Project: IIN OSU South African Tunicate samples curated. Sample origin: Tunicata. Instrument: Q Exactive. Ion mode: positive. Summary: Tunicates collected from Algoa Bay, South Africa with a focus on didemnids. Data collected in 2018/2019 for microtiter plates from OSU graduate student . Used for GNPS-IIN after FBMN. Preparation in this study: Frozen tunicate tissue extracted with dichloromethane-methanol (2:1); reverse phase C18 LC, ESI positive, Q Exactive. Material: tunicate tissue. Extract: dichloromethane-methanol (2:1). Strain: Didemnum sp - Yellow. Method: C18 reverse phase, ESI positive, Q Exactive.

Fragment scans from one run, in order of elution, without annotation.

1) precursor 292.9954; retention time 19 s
++++ (above 70% of base peak) at m/z 214.9812 232.9919.
+++ (30-70%) at m/z 154.9779 172.9885.
+ (below 10%) at m/z 136.9668.

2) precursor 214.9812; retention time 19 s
++++ (above 70% of base peak) at m/z 154.9779 172.9885.
++ (10-30%) at m/z 214.9812.
+ (below 10%) at m/z 136.9671 139.9543 157.9650.

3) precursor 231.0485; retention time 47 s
++++ (above 70% of base peak) at m/z 85.9798 86.0965 231.0485.
+ (below 10%) at m/z 84.9720 101.0030 128.1430 148.9702 167.0500.

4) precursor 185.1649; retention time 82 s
++++ (above 70% of base peak) at m/z 84.9598.
+++ (30-70%) at m/z 185.1648.
++ (10-30%) at m/z 102.9703 143.9968 162.0076.
+ (below 10%) at m/z 116.9719 117.9798 120.9809 125.9862 134.0125 161.9696.

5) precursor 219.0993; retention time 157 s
++++ (above 70% of base peak) at m/z 219.0991.
++ (10-30%) at m/z 82.9449.

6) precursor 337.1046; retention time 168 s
++++ (above 70% of base peak) at m/z 337.1022.
++ (10-30%) at m/z 79.0215 89.0622 100.0079 115.0753 193.0822 249.1472 275.3027 319.1507.

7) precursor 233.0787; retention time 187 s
++++ (above 70% of base peak) at m/z 233.0786.
++ (10-30%) at m/z 151.1228.
+ (below 10%) at m/z 128.1429 164.9202 189.1685.

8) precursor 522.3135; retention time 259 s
++++ (above 70% of base peak) at m/z 104.1070.
+++ (30-70%) at m/z 184.0733.
++ (10-30%) at m/z 86.0965.
+ (below 10%) at m/z 124.9998.

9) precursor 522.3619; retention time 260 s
++++ (above 70% of base peak) at m/z 104.1070.
+++ (30-70%) at m/z 184.0733.
++ (10-30%) at m/z 86.0965 522.3602.
+ (below 10%) at m/z 124.9998.

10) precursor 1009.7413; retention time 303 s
++++ (above 70% of base peak) at m/z 469.3138.
++ (10-30%) at m/z 104.1070 445.2691 504.3425.
+ (below 10%) at m/z 86.0966 425.2874 520.4199 528.3873.

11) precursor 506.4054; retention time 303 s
++++ (above 70% of base peak) at m/z 104.1070 506.4053.
++ (10-30%) at m/z 132.1019.
+ (below 10%) at m/z 86.0965.

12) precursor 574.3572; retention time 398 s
++++ (above 70% of base peak) at m/z 257.1166 289.1437 391.2114.
+++ (30-70%) at m/z 229.1226 317.1384 349.1636 423.2383.
++ (10-30%) at m/z 184.0731 201.1274 211.1112 239.1061 261.1481 271.1324 285.1128 303.1960 331.1915 335.1499 359.1856 363.2159 433.2596.
+ (below 10%) at m/z 173.1326 235.1343 247.1336 267.1009 303.1212 307.1524 483.2596.

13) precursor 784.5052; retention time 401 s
++++ (above 70% of base peak) at m/z 601.4424.
+++ (30-70%) at m/z 184.0735 725.4354.
++ (10-30%) at m/z 86.0965 784.5038.
+ (below 10%) at m/z 146.9820.

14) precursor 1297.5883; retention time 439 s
++++ (above 70% of base peak) at m/z 660.2906.
+++ (30-70%) at m/z 659.2881 661.2946.
++ (10-30%) at m/z 637.3082.
+ (below 10%) at m/z 393.0874 581.2413 662.2881 700.3048 701.3145 762.4591 821.2722.

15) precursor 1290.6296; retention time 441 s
++++ (above 70% of base peak) at m/z 637.3054.
+++ (30-70%) at m/z 525.1801 581.2427.
++ (10-30%) at m/z 337.0235 393.0863.
+ (below 10%) at m/z 83.0493 147.1168 239.0470 469.1169.

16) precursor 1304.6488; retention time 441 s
++++ (above 70% of base peak) at m/z 637.3044.
+++ (30-70%) at m/z 525.1813 581.2423.
++ (10-30%) at m/z 337.0244 668.3486.
+ (below 10%) at m/z 144.9661 230.7482 289.7567 393.0899 469.1209 691.8059 773.4604 1250.7904.

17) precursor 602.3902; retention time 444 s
++++ (above 70% of base peak) at m/z 215.1069 243.1020 345.1695 377.1962.
+++ (30-70%) at m/z 271.0963 275.1277 289.1083 303.1228 317.1754 419.2438.
++ (10-30%) at m/z 187.1116 227.1065 233.1168 245.1171 247.1329 261.1129 289.1780 299.1635 321.1327 349.2009 409.2229 451.2688.
+ (below 10%) at m/z 197.0961 217.1232 225.0915 327.1596 335.1504 363.1818.

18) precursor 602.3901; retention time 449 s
++++ (above 70% of base peak) at m/z 243.1017 377.1959.
+++ (30-70%) at m/z 215.1067 271.0965 275.1278 303.1227 317.1747 345.1699 419.2428 451.2695.
++ (10-30%) at m/z 187.1118 225.0912 261.1125 289.1077 289.1790 321.1334 349.2014 409.2233.
+ (below 10%) at m/z 197.0958 227.1068 233.1167 245.1178 247.1330 285.1122 299.1654 335.1496 363.1791 391.2480.

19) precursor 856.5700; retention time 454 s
++++ (above 70% of base peak) at m/z 184.0733.
++ (10-30%) at m/z 86.0965 673.5017 797.4922.
+ (below 10%) at m/z 104.1069 124.9996 146.9819 637.4808 856.5731.

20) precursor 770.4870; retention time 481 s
++++ (above 70% of base peak) at m/z 184.0733.
+++ (30-70%) at m/z 629.4746.
++ (10-30%) at m/z 86.0965 647.4901 727.4519 770.4876.
+ (below 10%) at m/z 120.9662 124.9997 146.9814 187.9902 401.2417 597.4454.

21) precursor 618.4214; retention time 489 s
++++ (above 70% of base peak) at m/z 217.0862 319.1538.
+++ (30-70%) at m/z 189.0907 245.0808 263.0924 277.1070 291.1589 351.1792 393.2274.
++ (10-30%) at m/z 175.0752 235.0967 249.1123 263.1646 277.1415 337.1645 365.2329 425.2539 467.3029.
+ (below 10%) at m/z 149.0594 161.0956 184.0737 199.0760 207.1019 273.1495 295.1165 301.1433 323.1846 375.2174.

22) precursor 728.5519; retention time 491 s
++++ (above 70% of base peak) at m/z 184.0733.
++ (10-30%) at m/z 86.0965 185.0770.
+ (below 10%) at m/z 125.0002 146.9815 669.4864 728.5537.

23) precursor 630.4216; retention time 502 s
++++ (above 70% of base peak) at m/z 229.0859 331.1539.
+++ (30-70%) at m/z 201.0909 247.0966 257.0809 275.0912 289.1068 303.1589 363.1801 405.2271.
++ (10-30%) at m/z 173.0960 203.1068 213.0907 219.0657 219.1010 231.1015 249.1118 261.1123 275.1637 277.1072 293.1031 321.0962 339.1070 349.1641 353.1232 409.1867 437.2528 479.3009.

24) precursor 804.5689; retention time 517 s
++++ (above 70% of base peak) at m/z 184.0733.
++ (10-30%) at m/z 86.0965 621.4848 745.4780.
+ (below 10%) at m/z 104.1068 124.9997 146.9817 804.5668.

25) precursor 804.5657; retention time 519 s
++++ (above 70% of base peak) at m/z 184.0733.
++ (10-30%) at m/z 86.0965 621.4855 745.4780 804.5673.
+ (below 10%) at m/z 104.1067 124.9995 146.9817.

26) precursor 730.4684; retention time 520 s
++++ (above 70% of base peak) at m/z 184.0733.
+++ (30-70%) at m/z 269.1172 297.1119 329.1382 357.1346 371.1839 431.2061 505.2797.
++ (10-30%) at m/z 86.0965 163.0754 241.1222 251.1065 287.1272 301.1433 315.1224 325.1090 343.1185 343.1895 375.1443 389.1567 399.1804 403.2114 445.2627 463.2333 473.2528 477.2856 547.3247.
+ (below 10%) at m/z 449.2173.

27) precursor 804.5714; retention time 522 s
++++ (above 70% of base peak) at m/z 184.0733.
++ (10-30%) at m/z 86.0965 804.5801.
+ (below 10%) at m/z 104.1067 124.9999 146.9817 621.4847 745.4808.

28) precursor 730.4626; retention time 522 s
++++ (above 70% of base peak) at m/z 184.0733.
++ (10-30%) at m/z 86.0966 185.0768 269.1169 297.1124 357.1345 371.1849 431.2043 505.2783.
+ (below 10%) at m/z 125.0000 241.1224 251.1069 287.1277 301.1433 315.1220 325.1071 329.1383 343.1175 343.1905 375.1446 389.1588 399.1799 403.2109 417.1909 445.2594 463.2336 473.2542 477.2842.

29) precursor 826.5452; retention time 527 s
++++ (above 70% of base peak) at m/z 184.0733.
++ (10-30%) at m/z 86.0965 643.4901.
+ (below 10%) at m/z 124.9998 767.4828 826.5525.

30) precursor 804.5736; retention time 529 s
++++ (above 70% of base peak) at m/z 184.0733.
++ (10-30%) at m/z 86.0965 621.4846.
+ (below 10%) at m/z 104.1070 124.9997 146.9818 745.4788.

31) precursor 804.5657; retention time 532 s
++++ (above 70% of base peak) at m/z 184.0732.
++ (10-30%) at m/z 86.0965 621.4841 745.4777.
+ (below 10%) at m/z 104.1070 124.9999 146.9816.

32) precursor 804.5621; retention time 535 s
++++ (above 70% of base peak) at m/z 184.0733.
++ (10-30%) at m/z 86.0965 621.4838 745.4741.
+ (below 10%) at m/z 104.1071 124.9997 146.9815.

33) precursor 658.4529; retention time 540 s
++++ (above 70% of base peak) at m/z 257.1171 359.1857.
+++ (30-70%) at m/z 229.1222 275.1281 285.1121 303.1230 317.1393 331.1904 391.2111 433.2592.
++ (10-30%) at m/z 201.1272 247.1332 259.1326 289.1439 303.1953 313.1790 335.1500 377.1964 405.2637 465.2849.
+ (below 10%) at m/z 149.0956 177.0908 187.0753 231.1376 239.1082 241.1222 261.1488 349.1270.

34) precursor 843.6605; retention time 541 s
++++ (above 70% of base peak) at m/z 660.5906.
+++ (30-70%) at m/z 86.0965 184.0733 784.5828 843.6595.
+ (below 10%) at m/z 92.0958 104.1072 146.9816 307.2589 411.8848 461.1842 577.6518 610.4027 833.0096.

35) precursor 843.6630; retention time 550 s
++++ (above 70% of base peak) at m/z 660.5910.
+++ (30-70%) at m/z 86.0964 184.0733 784.5820 843.6562.
++ (10-30%) at m/z 146.9815.
+ (below 10%) at m/z 104.1072 185.0756 307.2610 528.1241 739.1804.

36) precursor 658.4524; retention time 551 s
++++ (above 70% of base peak) at m/z 215.0701 289.1433 391.2112.
+++ (30-70%) at m/z 187.0753 233.0810 317.1387 363.2164.
++ (10-30%) at m/z 173.0599 217.0862 243.0650 261.0757 261.1488 279.0867 307.0807 325.0933 335.1487 381.1541 437.2895 465.2834.
+ (below 10%) at m/z 159.0804 191.0700 205.0857 219.0658 235.0961 263.0912 275.1276 307.1536 437.2175.

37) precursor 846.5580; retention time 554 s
++++ (above 70% of base peak) at m/z 184.0732.
++ (10-30%) at m/z 86.0964 146.9810 663.4874.
+ (below 10%) at m/z 85.1011 95.1177 104.1069 124.9996 185.0766 189.1293 335.8643 385.1995 396.4820 417.1527 427.2580 473.2154 486.3310 487.2650 505.2404 547.2881 577.4167 589.3342 617.4553 621.3683 645.4905 660.4046 701.4111 787.4854.

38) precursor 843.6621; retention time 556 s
++++ (above 70% of base peak) at m/z 660.5914.
+++ (30-70%) at m/z 86.0964 184.0730 784.5840 843.6585.
++ (10-30%) at m/z 146.9818.
+ (below 10%) at m/z 148.0935 178.9968 185.0766 272.9537 307.2598 371.8965 454.0108 521.8572 649.8499.

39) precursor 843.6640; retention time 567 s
++++ (above 70% of base peak) at m/z 660.5916 784.5848.
+++ (30-70%) at m/z 86.0965 184.0731 843.6556.
+ (below 10%) at m/z 146.9810 420.9429 547.6644 816.4987.

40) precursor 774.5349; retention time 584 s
++++ (above 70% of base peak) at m/z 184.0733.
++ (10-30%) at m/z 86.0965 321.0967 433.2216.
+ (below 10%) at m/z 104.1066 124.9997 215.0703 229.0849 247.0958 257.0812 263.1276 275.0914 289.1438 303.0860 303.1580 331.1541 339.1070 349.0928 359.1498 367.1037 377.1608 405.2270 423.1654 507.2931.

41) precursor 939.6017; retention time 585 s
++++ (above 70% of base peak) at m/z 939.5956.
++ (10-30%) at m/z 219.1739 408.1442.
+ (below 10%) at m/z 142.1054 152.9051 270.2062 362.1386 380.1520 416.6509 499.2975 747.9489 828.9825.

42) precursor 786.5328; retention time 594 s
++++ (above 70% of base peak) at m/z 184.0731.
+++ (30-70%) at m/z 315.0861 333.0966 379.1023 389.1597 445.2220.
++ (10-30%) at m/z 241.0855 255.1377 269.0803 271.0962 283.1330 287.0910 289.1057 305.1010 311.1274 329.1382 343.1523 351.1068 357.1336 371.1493 385.1990 413.1941 435.1649 459.2758 463.2332 487.2704 519.2957 565.3003.

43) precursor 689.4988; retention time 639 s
++++ (above 70% of base peak) at m/z 689.5012.
++ (10-30%) at m/z 349.1992 405.2261.
+ (below 10%) at m/z 269.2711 355.7004 568.5060.

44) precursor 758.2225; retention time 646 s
++++ (above 70% of base peak) at m/z 299.0617.
+++ (30-70%) at m/z 91.0574 167.0557 359.0287.
++ (10-30%) at m/z 149.0448 225.0428 239.0944 281.0504 344.9761 355.0703 415.0356 429.0897.
+ (below 10%) at m/z 94.0900 221.0848 227.0236 243.9972 274.0905 283.0309 285.0094 309.2415 341.0188 342.9974 404.3932 444.8171 489.1682 503.1063 515.3436.

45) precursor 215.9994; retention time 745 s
++++ (above 70% of base peak) at m/z 87.9770 173.9884.
+ (below 10%) at m/z 198.1932.

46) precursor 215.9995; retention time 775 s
++++ (above 70% of base peak) at m/z 87.9771.
+++ (30-70%) at m/z 173.9886.
+ (below 10%) at m/z 215.9997.

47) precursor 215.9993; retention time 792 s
++++ (above 70% of base peak) at m/z 87.9770.
+++ (30-70%) at m/z 173.9885.
+ (below 10%) at m/z 101.1134.
